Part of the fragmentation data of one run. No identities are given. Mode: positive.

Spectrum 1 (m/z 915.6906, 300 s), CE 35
(915.6846,100%)
(752.2372,6%)
(672.8350,6%)
(288.2084,6%)
(470.3332,6%)
(582.0001,5%)
(446.9094,5%)
(516.4878,5%)
(232.1020,5%)
(135.8963,5%)
(178.1592,4%)
(144.0732,4%)
(115.0518,3%)
(93.8854,3%)
(98.0916,3%)

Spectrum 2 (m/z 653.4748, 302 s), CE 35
(653.4746,100%)
(317.2085,10%)
(590.4891,9%)
(89.0596,6%)
(158.1301,4%)
(567.4869,4%)
(265.1841,4%)
(133.0859,4%)
(108.0588,4%)
(94.8554,4%)
(347.3847,4%)
(225.8978,4%)
(197.1376,4%)
(249.8910,4%)
(80.0335,4%)
(84.0262,3%)
(437.1162,3%)

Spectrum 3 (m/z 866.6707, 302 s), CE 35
(133.0856,100%)
(803.6032,96%)
(277.2159,96%)
(462.6903,77%)
(573.4836,77%)
(615.4976,77%)
(227.1281,64%)
(785.5844,61%)
(319.7351,60%)
(361.8323,59%)
(353.6852,56%)
(171.1009,56%)
(183.9432,55%)
(706.3278,55%)
(521.3473,54%)
(337.3065,53%)
(107.0851,53%)
(121.1013,48%)
(184.8433,48%)
(135.1165,48%)
(125.0956,48%)
(125.0431,46%)

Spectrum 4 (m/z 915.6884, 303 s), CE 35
(915.6848,100%)
(543.4943,6%)
(884.7667,6%)
(415.3630,5%)
(363.3955,5%)
(170.9263,5%)
(282.9753,5%)
(318.9685,5%)
(237.2650,5%)
(198.0240,4%)
(121.1082,3%)
(114.8510,3%)
(105.8505,3%)

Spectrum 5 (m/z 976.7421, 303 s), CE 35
(293.2108,100%)
(645.4712,42%)
(364.6634,40%)
(627.4644,40%)
(608.4337,40%)
(218.9268,35%)
(275.1996,35%)
(136.1590,27%)
(107.0849,22%)

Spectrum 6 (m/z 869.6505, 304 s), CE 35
(190.0885,100%)
(177.9044,92%)
(121.8542,78%)

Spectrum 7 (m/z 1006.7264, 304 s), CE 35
(293.2104,100%)
(615.4971,83%)
(631.4918,76%)
(733.3552,35%)
(842.1100,35%)
(824.9817,34%)
(302.6875,33%)
(474.6747,32%)
(474.4578,32%)
(568.2084,31%)
(217.9527,29%)
(686.3278,29%)
(237.2447,28%)
(156.0173,26%)
(155.0945,26%)
(111.8448,23%)
(109.1011,20%)

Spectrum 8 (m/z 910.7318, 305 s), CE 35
(535.4338,100%)
(679.4852,96%)
(268.9873,96%)
(525.7274,95%)
(328.1565,91%)
(366.2750,87%)
(247.9703,85%)
(242.0267,78%)
(587.7937,78%)
(262.1227,77%)
(589.0803,75%)
(239.0539,71%)
(109.1009,71%)
(95.0852,69%)
(148.9435,66%)
(121.1006,54%)
(102.0778,45%)
(106.1065,43%)

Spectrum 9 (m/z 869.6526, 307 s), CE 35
(854.0713,100%)
(510.3865,93%)
(467.1301,92%)
(641.9550,91%)
(366.1567,86%)
(572.9497,84%)
(343.2617,84%)
(302.2947,77%)
(138.8248,65%)
(95.0852,58%)
(112.0112,55%)
(96.8834,51%)
(102.9987,48%)
(102.0584,47%)
(96.9266,39%)

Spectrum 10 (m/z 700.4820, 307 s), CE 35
(89.0602,100%)
(133.0864,54%)
(177.1125,30%)
(148.8740,25%)
(632.4919,25%)
(290.7190,23%)
(314.9456,21%)
(150.9698,20%)

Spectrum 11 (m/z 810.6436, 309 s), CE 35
(483.3701,100%)
(227.1276,98%)
(537.3413,78%)
(184.0729,76%)
(519.3313,69%)
(275.1997,63%)
(339.2901,60%)
(775.5710,60%)
(125.0960,57%)
(189.1118,50%)
(95.0853,48%)
(690.8653,47%)
(573.4818,46%)
(453.3574,42%)
(253.7504,41%)
(189.2085,41%)
(107.0852,38%)
(157.8626,33%)

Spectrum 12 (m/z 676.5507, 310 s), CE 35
(184.0731,100%)
(613.4830,51%)
(277.2160,20%)
(185.0767,14%)
(351.2534,8%)
(337.2738,8%)
(124.9997,8%)
(86.0962,6%)
(219.1747,5%)
(613.5322,4%)

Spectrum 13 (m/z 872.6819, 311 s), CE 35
(505.3518,100%)
(467.3723,100%)
(109.1010,92%)
(381.2294,66%)
(205.8101,52%)
(114.1180,44%)

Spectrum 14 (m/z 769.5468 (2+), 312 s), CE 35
(173.4611,100%)
(769.5499,90%)
(133.0855,83%)
(177.1118,40%)
(147.3549,38%)
(221.1376,31%)
(147.3645,25%)
(147.3455,18%)
(309.1888,17%)
(147.3746,17%)
(574.4918,15%)
(147.3364,15%)
(1048.6614,14%)
(490.5002,14%)
(757.8080,14%)
(360.6102,13%)
(789.8185,13%)
(463.3175,13%)
(265.1651,13%)
(664.8398,13%)
(513.1576,13%)
(147.3824,12%)

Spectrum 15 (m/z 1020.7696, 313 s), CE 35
(1020.7729,100%)
(703.9349,15%)
(776.8683,13%)
(969.0643,12%)
(155.9200,11%)
(950.9179,11%)
(513.7059,11%)
(714.5117,11%)
(508.9575,11%)
(770.2065,11%)
(265.9083,11%)
(514.8154,10%)
(121.1010,8%)
(127.1446,7%)
(120.9358,7%)

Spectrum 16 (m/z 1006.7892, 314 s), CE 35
(631.4923,100%)
(293.2103,77%)
(521.3479,47%)
(615.5012,39%)
(277.2157,31%)
(643.4540,30%)
(474.7288,27%)
(949.6595,24%)
(396.3723,23%)
(214.9580,23%)
(266.2181,21%)
(275.2020,21%)
(194.9914,18%)
(163.0982,18%)
(133.9923,15%)
(124.8703,15%)
(135.0801,15%)

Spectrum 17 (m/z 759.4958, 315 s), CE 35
(759.4958,100%)
(384.3347,68%)
(383.3316,64%)
(444.2192,36%)
(416.1873,34%)
(198.9676,33%)
(624.4072,26%)
(180.9572,24%)
(654.4144,13%)
(505.4846,10%)
(503.2948,10%)
(610.4440,10%)
(288.9413,10%)
(220.9824,9%)
(349.7570,9%)
(176.0748,8%)
(288.9139,8%)
(195.0892,8%)
(121.8953,6%)
(86.0963,5%)
(94.0439,5%)
(84.9417,4%)

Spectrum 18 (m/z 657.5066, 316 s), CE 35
(657.5065,100%)
(184.0730,9%)
(89.0595,9%)
(133.0855,7%)
(132.9684,4%)
(534.3541,4%)
(240.1513,3%)
(377.6854,3%)
(366.7627,3%)
(132.9615,3%)

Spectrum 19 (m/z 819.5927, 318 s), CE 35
(819.5931,100%)
(277.2160,16%)
(184.0731,16%)
(133.0858,11%)
(798.3457,9%)
(760.2343,9%)
(89.0595,9%)
(612.7741,8%)
(508.3785,8%)
(351.0847,8%)
(567.3659,8%)
(270.1753,8%)
(363.1767,8%)
(358.1612,8%)
(707.2566,8%)
(268.1900,8%)
(272.3207,7%)
(139.9522,7%)
(157.0448,7%)
(161.0251,6%)
(167.9202,6%)
(110.1209,6%)

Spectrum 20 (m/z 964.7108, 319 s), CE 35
(877.6129,100%)
(230.8748,72%)
(304.0396,72%)
(669.4725,66%)
(181.0993,64%)
(160.8746,64%)
(133.0856,54%)
(162.0001,52%)
(110.1397,36%)
(101.0935,36%)
(99.1072,35%)
(104.9012,35%)

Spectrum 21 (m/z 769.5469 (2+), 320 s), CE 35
(133.0856,100%)
(173.4601,67%)
(177.1118,55%)
(479.3366,52%)
(769.5469,39%)
(227.1274,36%)
(717.5663,31%)
(221.1381,30%)
(483.3680,28%)
(547.4716,25%)
(199.1250,16%)
(461.3240,16%)
(455.3372,15%)
(960.5908,14%)
(341.3417,13%)
(385.3678,12%)
(761.5346,11%)
(353.2165,11%)
(574.4898,10%)
(1004.6143,10%)
(456.3423,9%)
(265.1643,8%)

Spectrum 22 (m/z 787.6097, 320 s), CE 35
(227.1277,100%)
(548.4731,75%)
(718.5662,72%)
(484.3754,65%)
(550.3682,60%)
(184.0730,60%)
(496.3372,57%)
(404.2070,55%)
(425.8021,55%)
(224.0337,50%)
(378.3220,49%)
(243.7599,48%)
(135.1163,45%)
(224.7915,45%)
(170.1344,42%)
(142.9193,39%)
(97.1008,35%)
(94.8838,33%)
(95.0852,28%)

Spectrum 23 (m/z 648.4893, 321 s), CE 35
(560.3998,100%)
(648.4863,43%)
(630.4784,23%)
(559.3961,18%)
(613.4827,11%)
(532.4064,5%)
(475.2061,5%)
(197.9420,5%)
(89.0595,5%)
(319.3061,4%)
(148.0888,4%)

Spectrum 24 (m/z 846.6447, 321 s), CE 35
(613.4830,100%)
(184.0732,95%)
(507.3693,87%)
(293.2102,82%)
(465.5651,68%)
(227.1281,65%)
(135.1165,64%)
(547.3649,62%)
(321.9091,60%)
(639.4966,60%)
(252.9861,57%)
(282.2354,57%)
(215.8070,56%)
(272.2097,55%)
(179.0104,53%)
(115.8944,38%)
(104.9352,34%)
(109.9786,33%)
(97.9744,31%)

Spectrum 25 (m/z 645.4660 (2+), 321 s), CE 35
(559.3964,100%)
(647.4836,62%)
(629.4747,25%)
(173.4613,18%)
(630.4835,5%)

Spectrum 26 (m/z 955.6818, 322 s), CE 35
(955.6802,100%)
(699.4413,8%)
(867.5927,8%)
(700.9251,5%)
(502.3140,5%)
(178.8478,4%)
(766.5725,4%)
(230.2217,4%)
(286.9155,4%)
(257.8238,4%)
(250.9002,4%)
(133.1012,3%)
(109.1006,3%)
(118.0362,3%)
(118.0245,2%)

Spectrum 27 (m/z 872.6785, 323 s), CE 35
(467.3735,100%)
(563.3937,70%)
(575.5048,62%)
(539.3934,55%)
(557.3928,45%)
(383.6523,44%)
(307.3622,43%)
(468.8501,43%)
(310.0861,43%)
(249.9304,42%)
(228.0352,42%)
(95.0853,38%)
(121.1012,35%)
(109.1010,26%)

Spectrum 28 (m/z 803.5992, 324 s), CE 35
(803.5969,100%)
(184.0731,83%)
(185.0770,9%)
(124.9995,8%)
(326.7692,5%)
(199.8905,5%)
(597.3892,4%)
(150.9363,4%)
(346.2863,4%)
(337.2337,4%)
(207.8203,4%)
(320.9037,4%)
(340.1388,4%)
(262.1972,4%)
(169.0772,4%)
(184.8636,3%)

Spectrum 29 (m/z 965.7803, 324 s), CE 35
(590.4886,100%)
(133.0857,100%)
(632.7152,97%)
(588.4702,90%)
(813.7969,90%)
(866.6953,88%)
(952.7181,84%)
(369.9808,83%)
(287.7110,80%)
(354.2246,73%)
(215.0474,71%)
(199.7989,70%)
(222.9981,69%)
(138.9270,63%)
(127.1355,55%)

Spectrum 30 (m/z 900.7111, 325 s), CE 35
(267.7803,100%)
(518.1110,94%)
(351.7066,76%)
(226.2847,74%)

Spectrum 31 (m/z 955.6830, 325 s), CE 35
(955.6802,100%)
(937.6731,6%)
(867.5911,6%)
(645.4731,4%)
(699.4441,4%)
(526.2704,3%)
(780.7950,3%)
(636.3597,3%)
(522.9543,3%)
(643.0645,3%)
(447.9606,3%)
(264.8545,3%)
(199.8835,3%)
(137.8815,3%)

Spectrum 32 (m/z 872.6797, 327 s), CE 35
(563.3929,100%)
(559.4618,88%)
(740.9397,69%)
(626.0814,66%)
(530.9691,60%)
(121.1007,44%)
(109.1001,42%)
(95.0849,35%)

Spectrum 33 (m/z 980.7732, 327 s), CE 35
(277.2153,100%)
(109.1009,83%)
(493.3867,83%)
(615.4997,71%)
(275.2006,67%)
(633.5095,62%)
(151.1117,62%)
(645.4718,55%)
(293.2109,55%)
(533.4210,55%)
(105.0694,51%)
(505.3491,50%)
(286.8529,46%)
(577.6214,46%)
(107.0853,45%)
(135.1166,40%)
(423.2720,39%)
(412.7340,39%)
(225.1626,39%)
(116.0104,30%)
(125.9948,30%)
(133.0846,29%)

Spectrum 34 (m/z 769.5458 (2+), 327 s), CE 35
(173.4634,100%)
(133.0857,25%)
(173.4539,19%)
(177.1120,16%)
(455.3348,12%)
(717.5639,12%)
(1093.6676,11%)
(1112.5122,11%)
(859.4379,11%)
(1502.6381,10%)
(227.1273,9%)
(987.5831,9%)
(234.7708,9%)
(567.8953,8%)
(213.5908,8%)
(184.1160,8%)
(164.9111,8%)
(218.1219,8%)
(152.8571,8%)
(153.9013,7%)

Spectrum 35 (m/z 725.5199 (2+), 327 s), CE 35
(173.4571,100%)
(133.0855,60%)
(173.4667,42%)
(177.1118,28%)
(221.1376,18%)
(746.1157,13%)
(134.0889,13%)
(499.0629,12%)
(381.1075,12%)
(312.4794,11%)
(585.1638,11%)
(547.4747,11%)
(296.3339,11%)
(263.8716,10%)
(131.3034,8%)
(149.2085,8%)
(132.7943,8%)

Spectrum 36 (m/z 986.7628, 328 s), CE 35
(363.0564,100%)
(438.9599,93%)
(586.7236,88%)
(523.9547,86%)
(738.3666,74%)
(550.8956,73%)
(596.5012,73%)
(196.8881,66%)
(161.2042,61%)
(136.0332,60%)
(168.8834,55%)
(147.1656,53%)
(109.0457,46%)
(122.0618,45%)
(110.9535,44%)
(111.0803,42%)
(104.0235,41%)

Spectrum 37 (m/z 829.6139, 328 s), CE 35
(184.0730,100%)
(829.6095,76%)
(185.0767,11%)
(576.5047,10%)
(514.3818,9%)
(195.0442,7%)
(581.2563,7%)
(717.6494,7%)
(180.9319,6%)
(259.1628,6%)
(160.1462,6%)
(307.2851,6%)
(152.1539,6%)
(298.7983,6%)
(136.1525,4%)

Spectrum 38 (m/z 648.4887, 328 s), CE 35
(648.4847,100%)
(630.4770,41%)
(89.0594,24%)
(631.4863,23%)
(560.4032,22%)
(131.8492,21%)
(357.3371,19%)
(359.9171,19%)
(544.5518,19%)
(388.4520,17%)
(79.0453,17%)

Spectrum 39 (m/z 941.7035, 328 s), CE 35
(941.7037,100%)
(463.5235,4%)
(586.3874,4%)
(800.7347,3%)
(211.1593,3%)
(177.1638,3%)
(137.1808,2%)
(117.9758,2%)
(109.1016,2%)
(97.0911,2%)
(110.9552,2%)
(96.0923,2%)
(104.9065,1%)

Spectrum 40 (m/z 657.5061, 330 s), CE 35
(657.5065,100%)
(319.2243,2%)
(375.2511,1%)
(89.0594,1%)
(339.2898,1%)
(325.9419,1%)
(133.0856,1%)
(343.8886,1%)
(356.8896,1%)

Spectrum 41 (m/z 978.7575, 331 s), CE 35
(631.4922,100%)
(293.2110,88%)
(615.4972,82%)
(277.2156,76%)
(978.7656,70%)
(121.1009,54%)
(486.9839,52%)
(275.1996,51%)
(643.4551,50%)
(477.9869,50%)
(109.1006,49%)
(569.9998,46%)
(277.0550,46%)
(149.1319,42%)
(241.1596,37%)
(140.1850,36%)
(173.1166,35%)
(137.9952,33%)
(116.8800,33%)
(119.9379,31%)
(97.1011,27%)
(114.9051,26%)

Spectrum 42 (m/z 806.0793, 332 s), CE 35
(184.0728,100%)
(89.0595,96%)
(133.0856,69%)
(313.2709,57%)
(726.8788,53%)
(544.3829,53%)
(533.7698,51%)
(587.8002,48%)
(343.9971,43%)
(261.2201,42%)
(266.1827,38%)
(95.0855,34%)
(100.1065,31%)

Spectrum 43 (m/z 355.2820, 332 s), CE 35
(355.2818,100%)
(105.9287,22%)
(126.1605,21%)
(300.0947,20%)

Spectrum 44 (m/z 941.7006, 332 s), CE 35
(941.7031,100%)
(687.4771,5%)
(498.8868,4%)
(563.3683,4%)
(627.4630,4%)
(825.5878,3%)
(535.4829,3%)
(752.9904,3%)
(128.9204,3%)
(127.8717,2%)
(109.1005,2%)

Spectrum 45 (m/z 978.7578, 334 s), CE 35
(613.4824,100%)
(631.4911,97%)
(293.2110,96%)
(277.2161,83%)
(907.6990,76%)
(493.3894,74%)
(291.1953,56%)
(643.4555,56%)
(109.1010,54%)
(589.4835,54%)
(505.3551,52%)
(185.8656,52%)
(955.9734,47%)
(119.0854,45%)
(303.8690,44%)
(451.2312,43%)
(137.9733,43%)
(151.1123,42%)
(165.1841,41%)
(124.8571,37%)
(105.0697,36%)
(117.1572,29%)

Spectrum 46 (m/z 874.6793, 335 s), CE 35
(526.5580,100%)
(529.3514,100%)
(487.3365,96%)
(237.0346,90%)
(718.7870,87%)
(654.7390,82%)
(279.2458,80%)
(149.9632,79%)
(110.9245,60%)
(129.1663,57%)

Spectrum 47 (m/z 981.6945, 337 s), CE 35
(981.6969,100%)
(893.6002,7%)
(109.1008,6%)
(494.2333,5%)
(293.2108,5%)
(389.0271,5%)
(418.7089,5%)
(185.8676,4%)
(184.1791,4%)
(143.0972,4%)
(107.0853,4%)

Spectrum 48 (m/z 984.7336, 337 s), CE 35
(289.1802,100%)
(277.2163,89%)
(444.1617,78%)
(250.1430,77%)
(274.1899,71%)
(109.1008,60%)
(123.9058,59%)
(132.9406,49%)
(97.9795,43%)

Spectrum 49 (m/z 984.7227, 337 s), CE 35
(984.7172,100%)
(471.2250,6%)
(383.2933,6%)
(212.0792,5%)
(139.1522,5%)
(121.1012,4%)
(107.0854,4%)
(109.1012,3%)
(112.9610,3%)

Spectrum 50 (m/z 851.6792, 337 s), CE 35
(578.3749,100%)
(277.2158,78%)
(538.3817,73%)
(766.2764,58%)
(687.8240,55%)
(170.1176,54%)
(95.0855,54%)
(746.9730,53%)
(131.0858,52%)
(293.0088,51%)
(89.0596,45%)
(183.1378,45%)
(183.2285,44%)
(91.0539,40%)
(143.1172,40%)
(119.0850,36%)
(115.0931,35%)
(109.1012,31%)
(97.9734,28%)

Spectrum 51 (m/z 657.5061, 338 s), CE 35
(657.5059,100%)
(375.2509,2%)
(89.0595,2%)
(133.0860,1%)
(639.4968,1%)
(233.8642,1%)
(522.5845,1%)
(108.9071,1%)

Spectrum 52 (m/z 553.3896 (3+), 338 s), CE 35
(553.3892,100%)
(313.1805,41%)
(263.1978,2%)

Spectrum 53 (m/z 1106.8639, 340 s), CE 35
(531.4073,100%)
(105.0001,40%)
(345.2093,11%)
(273.1877,6%)
(291.1982,5%)

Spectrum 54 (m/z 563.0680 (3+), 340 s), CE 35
(173.4609,100%)
(193.0163,50%)
(289.1827,47%)
(379.2148,35%)
(547.4018,33%)
(564.6078,19%)
(547.3317,17%)
(359.0290,16%)
(361.2048,15%)
(223.0630,14%)
(906.2188,12%)
(211.0276,12%)
(1053.0372,11%)
(1058.4783,11%)
(948.1215,11%)
(318.0113,10%)
(348.1468,10%)
(1513.1907,10%)
(230.6867,10%)
(481.3659,10%)
(391.9143,10%)
(221.6579,9%)

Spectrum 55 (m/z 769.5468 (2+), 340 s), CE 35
(133.0856,100%)
(177.1118,53%)
(173.4625,52%)
(479.3364,46%)
(769.5485,31%)
(227.1275,29%)
(483.3691,26%)
(564.4693,25%)
(221.1378,25%)
(147.3623,24%)
(717.5676,20%)
(734.5637,19%)
(547.4705,19%)
(496.3361,18%)
(341.3417,18%)
(1169.8549,15%)
(495.3339,14%)
(761.5367,14%)
(147.3519,14%)
(385.3685,12%)
(243.1503,12%)
(484.3716,11%)

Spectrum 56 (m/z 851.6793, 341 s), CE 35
(578.3757,100%)
(592.5003,77%)
(727.4983,73%)
(367.0674,70%)
(753.6645,67%)
(577.3757,64%)
(355.1745,63%)
(158.1490,62%)
(543.0612,60%)
(436.2490,60%)
(480.2409,56%)
(250.9899,54%)
(135.1166,54%)
(185.8447,51%)
(259.9620,51%)
(109.1007,45%)
(95.0851,38%)
(116.0414,35%)
(106.9850,35%)

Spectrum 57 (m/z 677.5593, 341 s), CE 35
(184.0731,100%)
(86.0962,8%)
(124.9996,6%)
(677.5593,5%)

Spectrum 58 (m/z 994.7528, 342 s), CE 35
(816.4969,100%)
(109.1010,95%)
(446.2491,91%)
(732.8089,87%)
(189.1588,83%)
(102.9498,65%)
(119.9341,57%)

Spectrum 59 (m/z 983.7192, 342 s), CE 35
(983.7133,100%)
(707.3735,6%)
(853.5775,6%)
(842.5344,6%)
(358.3153,5%)
(321.1608,5%)
(457.8807,5%)
(109.1009,4%)
(444.2027,4%)
(107.0856,4%)
(156.1240,4%)
(180.8868,4%)
(123.9846,3%)
(97.1006,3%)
(99.0108,2%)
(98.0568,2%)

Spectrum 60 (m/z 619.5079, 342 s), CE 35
(89.1072,100%)
(105.0003,5%)

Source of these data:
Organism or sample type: Homo sapiens
Instrument: Obitrap ID-X Tribrid
Run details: material: tibial bone; time: 2-10 days (fresh, pre-placement); method: reversed-phase C18, positive ESI, lipidomics; clinical group: deceased body donor; decomposition stage: Fresh
Data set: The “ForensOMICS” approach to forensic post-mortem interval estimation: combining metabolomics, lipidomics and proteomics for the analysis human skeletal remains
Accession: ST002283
